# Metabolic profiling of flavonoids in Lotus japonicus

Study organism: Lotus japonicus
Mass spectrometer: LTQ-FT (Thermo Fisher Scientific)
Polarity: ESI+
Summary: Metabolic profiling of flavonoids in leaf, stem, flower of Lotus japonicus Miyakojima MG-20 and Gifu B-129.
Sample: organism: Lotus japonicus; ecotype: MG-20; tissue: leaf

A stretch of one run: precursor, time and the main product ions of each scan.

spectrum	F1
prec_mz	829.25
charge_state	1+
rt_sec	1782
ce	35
433.09; 100
287.18; 79
683.12; 19
810.23; 18
583.42; 16
811.36; 15
813.31; 11
809.03; 11
599.28; 10
553.49; 9
415.30; 8
595.19; 8
765.23; 8
797.69; 7
812.32; 7
783.23; 7
329.24; 7
449.03; 6
$$$$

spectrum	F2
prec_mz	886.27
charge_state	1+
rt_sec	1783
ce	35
454.03; 100
273.97; 36
292.13; 25
433.08; 23
594.95; 16
287.17; 14
862.00; 6
435.91; 5
840.32; 4
829.15; 4
873.89; 3
563.92; 3
361.05; 3
739.95; 3
832.38; 2
843.20; 2
854.18; 2
$$$$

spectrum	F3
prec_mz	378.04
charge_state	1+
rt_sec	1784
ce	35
309.94; 100
243.14; 30
309.10; 23
310.90; 13
307.95; 6
244.18; 5
359.16; 5
$$$$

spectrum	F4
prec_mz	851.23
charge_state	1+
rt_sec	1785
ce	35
705.13; 100
706.12; 30
419.16; 27
420.20; 4
707.26; 3
$$$$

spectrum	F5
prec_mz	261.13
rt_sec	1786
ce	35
97.99; 100
261.14; 69
240.47; 55
242.23; 36
244.16; 21
218.97; 19
243.14; 18
238.15; 12
229.69; 10
241.14; 9
220.99; 8
215.06; 8
204.27; 6
126.18; 6
206.58; 6
140.04; 6
217.25; 6
99.03; 6
$$$$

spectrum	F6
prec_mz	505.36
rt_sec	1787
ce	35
271.23; 100
487.05; 35
486.03; 33
459.08; 25
488.14; 14
402.75; 13
401.17; 13
415.09; 13
441.11; 12
494.77; 11
476.41; 11
439.98; 9
432.71; 9
437.77; 8
461.08; 7
431.18; 7
414.03; 7
456.33; 7
$$$$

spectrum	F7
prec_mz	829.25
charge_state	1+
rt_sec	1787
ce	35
433.02; 100
287.12; 91
682.94; 3
595.03; 2
$$$$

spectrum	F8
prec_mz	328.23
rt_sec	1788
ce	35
283.14; 100
309.13; 25
284.17; 12
285.06; 10
147.06; 9
133.09; 7
250.89; 5
310.11; 5
177.05; 4
311.13; 3
308.51; 2
253.05; 2
$$$$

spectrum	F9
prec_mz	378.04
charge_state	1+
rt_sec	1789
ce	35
309.98; 100
309.25; 23
311.01; 13
243.17; 11
307.98; 5
$$$$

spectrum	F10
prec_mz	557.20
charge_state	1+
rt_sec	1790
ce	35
540.13; 100
377.83; 55
541.14; 16
261.83; 14
244.04; 8
539.53; 7
378.85; 6
520.84; 5
471.64; 3
359.15; 2
341.08; 2
$$$$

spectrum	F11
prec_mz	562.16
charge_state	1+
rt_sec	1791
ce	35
446.15; 100
400.14; 72
475.22; 30
447.11; 21
474.38; 21
399.42; 17
401.21; 13
282.09; 13
428.12; 11
544.09; 9
512.08; 7
466.06; 6
476.17; 5
548.94; 5
512.90; 4
545.20; 3
543.11; 2
550.15; 2
$$$$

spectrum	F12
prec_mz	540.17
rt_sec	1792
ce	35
378.01; 100
260.08; 55
491.45; 38
509.69; 33
525.58; 28
242.21; 18
522.17; 16
379.06; 16
261.25; 12
523.16; 9
497.50; 8
244.29; 6
456.20; 6
420.15; 5
482.23; 5
498.12; 5
262.09; 5
457.53; 4
$$$$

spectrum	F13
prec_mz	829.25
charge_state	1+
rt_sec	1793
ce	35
432.98; 100
287.09; 84
683.01; 4
583.39; 3
595.04; 3
578.36; 3
603.86; 2
$$$$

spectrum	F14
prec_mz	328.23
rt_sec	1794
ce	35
283.11; 100
284.11; 14
285.07; 12
309.06; 7
133.07; 5
250.91; 4
311.06; 3
253.03; 3
177.08; 2
$$$$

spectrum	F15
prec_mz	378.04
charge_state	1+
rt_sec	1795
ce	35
309.93; 100
309.14; 21
310.96; 17
307.95; 6
243.13; 5
261.94; 5
244.19; 3
$$$$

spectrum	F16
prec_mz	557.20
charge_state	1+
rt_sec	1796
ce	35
540.07; 100
377.80; 55
261.83; 17
541.17; 13
244.04; 8
378.89; 4
$$$$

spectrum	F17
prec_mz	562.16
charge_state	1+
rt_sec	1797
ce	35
446.16; 100
400.11; 71
475.30; 22
447.14; 18
401.12; 15
474.40; 12
282.18; 11
428.08; 10
544.14; 5
549.31; 5
511.96; 4
543.08; 3
465.39; 2
448.03; 2
429.20; 2
545.27; 2
$$$$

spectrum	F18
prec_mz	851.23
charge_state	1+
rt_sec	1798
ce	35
705.20; 100
706.16; 30
419.11; 23
707.16; 4
420.07; 3
$$$$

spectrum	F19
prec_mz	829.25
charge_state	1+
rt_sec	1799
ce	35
432.97; 100
287.12; 87
594.95; 3
$$$$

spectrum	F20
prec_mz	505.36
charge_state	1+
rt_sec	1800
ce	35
271.24; 100
343.11; 75
487.17; 26
486.12; 24
344.11; 21
488.08; 17
433.90; 10
306.27; 9
440.99; 9
373.14; 9
329.14; 8
459.23; 8
424.70; 7
423.49; 7
388.96; 7
462.49; 7
468.36; 7
390.34; 6
$$$$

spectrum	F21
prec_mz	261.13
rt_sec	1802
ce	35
97.97; 100
261.22; 94
240.63; 42
242.07; 36
243.10; 19
238.20; 17
218.95; 17
244.05; 17
140.07; 14
220.06; 13
239.48; 11
126.16; 11
207.03; 9
127.20; 9
204.13; 9
215.93; 8
205.13; 8
144.03; 7
$$$$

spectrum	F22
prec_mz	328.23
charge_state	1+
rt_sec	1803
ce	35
283.18; 100
284.12; 12
250.97; 5
133.05; 4
177.07; 3
$$$$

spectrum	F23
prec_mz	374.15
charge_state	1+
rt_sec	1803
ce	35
327.14; 100
356.59; 56
328.14; 45
195.10; 44
329.11; 8
355.19; 5
177.15; 3
338.92; 3
355.85; 2
$$$$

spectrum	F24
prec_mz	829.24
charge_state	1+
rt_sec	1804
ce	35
433.04; 100
287.13; 88
594.91; 3
$$$$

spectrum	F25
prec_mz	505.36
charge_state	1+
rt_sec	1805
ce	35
271.29; 100
343.03; 41
329.27; 28
488.18; 25
486.08; 23
486.91; 23
349.11; 22
441.12; 18
311.13; 15
457.75; 14
257.08; 12
455.12; 10
344.29; 9
309.97; 9
419.49; 8
425.27; 8
390.96; 8
442.12; 8
$$$$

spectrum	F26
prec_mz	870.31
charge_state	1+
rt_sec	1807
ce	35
438.18; 100
439.28; 11
433.01; 8
287.26; 6
276.20; 4
258.08; 3
420.29; 2
$$$$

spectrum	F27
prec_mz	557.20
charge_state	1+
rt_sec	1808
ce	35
540.06; 100
377.85; 86
261.82; 22
541.21; 12
244.12; 11
379.03; 7
504.12; 3
471.66; 3
462.22; 2
$$$$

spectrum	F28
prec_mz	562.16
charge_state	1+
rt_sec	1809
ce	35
446.17; 100
400.08; 89
474.25; 23
447.18; 20
282.15; 18
475.55; 14
401.22; 13
474.92; 11
428.11; 10
544.21; 10
511.91; 5
465.59; 5
512.95; 4
476.24; 4
548.90; 3
533.13; 3
429.10; 3
283.37; 2
$$$$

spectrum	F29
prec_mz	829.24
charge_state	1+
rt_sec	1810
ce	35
433.05; 100
287.13; 96
594.94; 3
579.18; 2
$$$$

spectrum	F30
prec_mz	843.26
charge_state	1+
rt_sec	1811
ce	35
287.09; 100
433.10; 95
562.25; 18
594.71; 16
824.99; 16
824.10; 10
832.90; 9
711.08; 6
432.46; 5
768.52; 4
410.96; 4
833.97; 4
822.85; 4
571.71; 4
796.83; 3
303.24; 3
477.94; 3
679.00; 3
$$$$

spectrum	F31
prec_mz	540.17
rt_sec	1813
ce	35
378.08; 100
260.15; 78
509.63; 52
491.21; 49
504.04; 37
443.95; 16
523.24; 15
525.44; 14
242.07; 14
379.09; 13
522.23; 13
497.65; 13
261.19; 8
404.88; 7
244.16; 7
498.57; 7
420.14; 7
505.13; 6
$$$$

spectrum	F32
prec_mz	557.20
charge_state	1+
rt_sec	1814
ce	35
540.02; 100
377.79; 74
261.92; 19
244.00; 12
541.14; 8
504.10; 6
379.04; 3
443.91; 3
$$$$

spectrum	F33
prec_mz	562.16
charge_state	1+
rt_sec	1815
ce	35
446.12; 100
400.12; 65
474.60; 28
447.11; 22
282.12; 13
401.16; 12
475.52; 11
544.21; 9
428.17; 9
548.69; 3
465.90; 2
465.08; 2
$$$$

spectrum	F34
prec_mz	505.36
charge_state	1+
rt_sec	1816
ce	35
271.26; 100
343.13; 45
486.09; 27
329.11; 22
488.33; 22
430.71; 19
487.04; 18
373.10; 18
200.17; 18
459.24; 12
462.91; 10
461.00; 10
257.09; 10
440.89; 10
386.97; 9
425.29; 9
408.85; 9
344.06; 8
$$$$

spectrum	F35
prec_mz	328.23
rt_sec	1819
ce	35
283.14; 100
284.17; 11
250.89; 5
133.17; 4
309.00; 4
253.06; 3
177.11; 2
$$$$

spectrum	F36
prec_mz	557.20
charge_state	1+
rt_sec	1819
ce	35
540.01; 100
377.78; 84
244.06; 26
261.95; 22
504.04; 19
541.09; 15
378.76; 5
443.14; 5
443.97; 5
471.56; 5
543.23; 5
309.96; 4
485.87; 3
505.22; 3
461.95; 2
546.58; 2
468.16; 2
158.00; 2
$$$$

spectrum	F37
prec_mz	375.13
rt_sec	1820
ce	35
307.93; 100
$$$$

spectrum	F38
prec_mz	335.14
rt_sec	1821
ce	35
159.12; 100
317.10; 67
215.18; 50
287.14; 30
201.08; 29
299.05; 26
243.03; 16
197.02; 15
289.20; 12
187.04; 12
233.11; 11
205.16; 10
141.11; 9
288.33; 9
169.08; 9
188.15; 7
293.99; 6
299.98; 6
$$$$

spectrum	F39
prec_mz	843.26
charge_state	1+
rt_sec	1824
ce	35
432.92; 100
287.16; 85
680.88; 52
824.97; 23
595.06; 13
824.12; 4
832.79; 4
820.13; 4
711.42; 4
594.42; 3
738.54; 3
392.98; 3
712.42; 3
822.99; 3
535.07; 3
713.22; 2
819.05; 2
710.66; 2
$$$$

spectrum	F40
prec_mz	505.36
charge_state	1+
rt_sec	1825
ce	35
324.13; 100
271.24; 94
323.18; 34
312.13; 34
342.10; 33
485.95; 23
487.05; 23
325.13; 21
311.10; 18
341.06; 15
343.23; 15
488.05; 15
327.99; 12
459.21; 12
494.73; 12
397.15; 8
313.13; 8
478.85; 7
$$$$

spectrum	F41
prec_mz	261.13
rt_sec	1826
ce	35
98.05; 100
261.24; 88
242.13; 29
218.77; 26
240.23; 21
243.28; 19
140.12; 14
204.23; 12
221.09; 12
220.04; 12
239.31; 12
244.19; 11
214.95; 10
224.40; 9
241.24; 8
217.12; 7
213.98; 7
201.16; 6
$$$$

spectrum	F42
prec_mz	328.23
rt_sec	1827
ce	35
283.14; 100
284.19; 11
309.03; 8
250.96; 4
147.15; 4
133.13; 3
177.07; 2
$$$$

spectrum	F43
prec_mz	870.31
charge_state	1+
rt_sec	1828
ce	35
438.16; 100
439.21; 16
432.97; 5
287.13; 4
722.24; 3
276.11; 3
420.21; 3
852.38; 2
258.11; 2
825.14; 2
$$$$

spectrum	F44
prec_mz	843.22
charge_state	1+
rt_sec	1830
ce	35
680.89; 100
432.95; 42
287.15; 38
824.82; 5
535.06; 5
696.89; 2
$$$$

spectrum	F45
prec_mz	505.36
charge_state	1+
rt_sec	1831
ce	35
324.15; 100
271.21; 91
312.28; 36
342.03; 35
323.10; 34
311.19; 26
325.21; 22
487.24; 17
486.42; 15
469.09; 14
340.98; 14
488.26; 13
485.59; 12
342.97; 8
493.85; 8
354.69; 8
379.47; 7
458.48; 7
$$$$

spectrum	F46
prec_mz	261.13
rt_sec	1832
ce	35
261.13; 100
98.05; 88
242.11; 33
244.23; 24
218.89; 17
216.15; 10
140.13; 10
243.12; 10
219.89; 8
204.12; 8
144.05; 7
239.99; 7
217.24; 7
218.06; 7
99.10; 7
241.02; 6
215.11; 6
126.22; 6
$$$$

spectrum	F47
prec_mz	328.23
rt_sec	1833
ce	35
283.18; 100
284.26; 12
250.93; 5
133.10; 4
309.11; 3
177.12; 3
$$$$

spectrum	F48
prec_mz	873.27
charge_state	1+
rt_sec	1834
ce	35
433.02; 100
287.08; 94
438.23; 8
439.18; 6
853.54; 4
800.33; 3
743.95; 3
727.12; 2
854.65; 2
855.64; 2
$$$$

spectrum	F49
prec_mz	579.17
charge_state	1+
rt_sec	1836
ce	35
417.01; 100
271.07; 44
418.00; 19
272.10; 8
549.56; 3
432.93; 2
548.73; 2
$$$$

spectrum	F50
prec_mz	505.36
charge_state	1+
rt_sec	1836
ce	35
271.24; 100
430.65; 36
458.99; 33
487.17; 19
431.35; 17
486.14; 16
488.21; 12
324.21; 10
494.82; 9
459.96; 8
445.35; 7
426.86; 6
456.13; 6
373.07; 6
469.18; 6
342.06; 6
483.40; 6
325.05; 6
$$$$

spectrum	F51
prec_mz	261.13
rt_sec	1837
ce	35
98.08; 100
261.13; 91
242.20; 37
243.11; 31
244.17; 27
219.98; 18
204.16; 17
218.80; 16
214.22; 14
99.06; 14
140.21; 13
215.05; 12
97.33; 12
216.07; 12
239.17; 12
220.80; 10
240.44; 8
144.11; 7
$$$$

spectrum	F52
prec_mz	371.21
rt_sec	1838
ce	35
327.14; 100
352.98; 40
335.07; 21
209.15; 17
352.33; 9
177.11; 7
227.10; 5
353.95; 4
133.11; 4
259.00; 3
191.19; 3
315.16; 3
221.19; 2
240.68; 2
283.13; 2
$$$$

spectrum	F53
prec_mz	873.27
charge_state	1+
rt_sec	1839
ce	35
287.04; 100
432.99; 97
853.13; 4
800.41; 3
594.96; 3
744.09; 3
$$$$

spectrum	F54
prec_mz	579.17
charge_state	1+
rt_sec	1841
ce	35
417.00; 100
271.09; 40
418.03; 16
272.12; 7
549.12; 3
432.99; 3
367.26; 2
550.02; 2
$$$$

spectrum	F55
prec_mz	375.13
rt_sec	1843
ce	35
307.96; 100
199.07; 3
$$$$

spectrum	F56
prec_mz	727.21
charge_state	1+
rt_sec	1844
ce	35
433.06; 100
287.10; 43
595.05; 30
375.22; 15
449.00; 8
581.09; 6
594.44; 3
$$$$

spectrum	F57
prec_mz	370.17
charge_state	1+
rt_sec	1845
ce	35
352.69; 100
335.09; 65
177.03; 17
159.14; 2
$$$$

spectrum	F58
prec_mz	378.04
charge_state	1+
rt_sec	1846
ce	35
309.95; 100
308.98; 16
310.92; 13
308.04; 4
$$$$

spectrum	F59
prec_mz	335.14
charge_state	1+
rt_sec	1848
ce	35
317.13; 100
159.04; 89
215.02; 47
201.03; 29
243.05; 25
299.10; 22
187.12; 15
196.97; 13
141.17; 10
233.06; 9
169.06; 8
177.03; 7
318.21; 6
160.25; 5
216.11; 5
287.35; 5
145.00; 4
97.12; 4
$$$$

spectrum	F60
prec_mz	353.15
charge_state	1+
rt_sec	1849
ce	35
335.03; 100
176.99; 45
159.12; 16
317.24; 3
$$$$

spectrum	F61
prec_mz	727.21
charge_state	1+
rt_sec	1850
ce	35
432.99; 100
287.16; 37
595.00; 25
375.12; 10
449.08; 7
581.15; 4
$$$$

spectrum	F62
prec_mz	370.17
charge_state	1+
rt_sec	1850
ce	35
352.70; 100
335.07; 68
177.07; 17
353.55; 3
159.12; 2
$$$$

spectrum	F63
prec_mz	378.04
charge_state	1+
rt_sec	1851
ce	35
309.98; 100
309.21; 22
310.98; 11
308.04; 6
$$$$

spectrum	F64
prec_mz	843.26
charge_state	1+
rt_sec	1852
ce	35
433.09; 100
287.12; 91
832.88; 6
710.98; 3
823.12; 3
833.64; 3
696.97; 3
767.66; 2
819.05; 2
820.14; 2
$$$$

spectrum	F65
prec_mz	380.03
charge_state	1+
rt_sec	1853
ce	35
311.92; 100
310.98; 41
309.97; 25
312.90; 14
$$$$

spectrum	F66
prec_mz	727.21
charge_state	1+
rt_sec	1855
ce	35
433.00; 100
594.86; 41
287.14; 40
449.10; 3
375.11; 3
581.02; 3
$$$$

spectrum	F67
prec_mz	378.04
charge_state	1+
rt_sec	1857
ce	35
309.92; 100
308.98; 16
310.95; 13
307.94; 4
$$$$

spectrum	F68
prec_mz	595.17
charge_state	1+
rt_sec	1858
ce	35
449.00; 100
287.10; 26
433.03; 18
450.03; 11
288.15; 3
$$$$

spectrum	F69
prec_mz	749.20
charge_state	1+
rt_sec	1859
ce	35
603.13; 100
604.13; 27
317.10; 17
674.03; 3
$$$$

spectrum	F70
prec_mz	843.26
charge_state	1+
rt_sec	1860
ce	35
433.00; 100
287.15; 87
833.63; 6
819.10; 4
832.76; 4
767.52; 4
820.09; 3
825.05; 3
595.00; 3
577.02; 2
768.50; 2
696.95; 2
795.11; 2
$$$$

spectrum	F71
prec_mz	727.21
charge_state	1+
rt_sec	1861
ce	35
432.99; 100
594.87; 50
287.08; 42
$$$$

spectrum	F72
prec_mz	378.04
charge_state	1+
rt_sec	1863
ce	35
309.92; 100
308.98; 13
310.92; 11
308.00; 5
$$$$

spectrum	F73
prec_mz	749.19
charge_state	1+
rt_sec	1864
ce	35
603.09; 100
604.11; 26
317.14; 17
$$$$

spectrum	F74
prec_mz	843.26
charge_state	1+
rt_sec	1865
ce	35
432.94; 100
287.16; 90
594.80; 4
832.80; 3
767.60; 3
$$$$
